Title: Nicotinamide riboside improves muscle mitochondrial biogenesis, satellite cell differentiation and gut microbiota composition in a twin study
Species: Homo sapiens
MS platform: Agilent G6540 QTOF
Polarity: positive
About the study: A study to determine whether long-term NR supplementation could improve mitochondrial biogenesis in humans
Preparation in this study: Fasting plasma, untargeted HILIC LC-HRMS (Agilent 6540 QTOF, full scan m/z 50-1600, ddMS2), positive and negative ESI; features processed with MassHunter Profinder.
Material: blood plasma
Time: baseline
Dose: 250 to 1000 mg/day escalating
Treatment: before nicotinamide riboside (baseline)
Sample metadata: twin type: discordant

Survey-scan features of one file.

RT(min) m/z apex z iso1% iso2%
1.52 504.305 1.5e3 - - -
1.52 975.651 1.1e3 1 65 -
1.52 312.158 7.2e2 - - -
1.52 266.223 6.2e2 - - -
1.52 1126.509 6.0e2 - - -
1.52 148.112 5.1e2 - - -
1.52 340.351 4.8e2 - - -
1.52 364.312 4.4e2 - - -
1.53 492.309 2.0e3 1 35 -
1.53 480.310 1.8e3 - - -
1.53 640.313 1.2e3 - - -
1.53 710.206 6.7e2 - - -
1.53 378.323 6.5e2 - - -
1.53 364.141 5.9e2 - - -
1.53 243.208 5.3e2 - - -
1.53 59.060 5.1e2 - - -
1.53 1230.428 3.9e2 - - -
1.54 351.264 1.9e3 - - -
1.54 286.104 1.7e3 - - -
1.54 711.101 8.9e2 - - -
1.54 630.184 7.2e2 - - -
1.54 1206.433 5.9e2 - - -
1.54 584.262 5.1e2 - - -
1.54 713.100 5.0e2 - - -
1.54 306.278 4.7e2 - - -
1.54 369.346 4.5e2 - - -
1.55 181.084 1.5e3 - - -
1.55 154.061 1.2e3 - - -
1.55 664.457 1.2e3 - - -
1.55 159.027 1.1e3 - - -
1.55 234.221 8.1e2 - - -
1.55 815.006 7.4e2 - - -
1.55 394.315 4.0e2 - - -
1.56 336.314 8.7e2 - - -
1.56 142.096 6.5e2 - - -
1.56 195.148 5.7e2 - - -
1.56 385.350 5.5e2 - - -
1.56 289.293 5.4e2 - - -
1.56 813.009 5.3e2 - - -
1.56 213.194 4.7e2 - - -
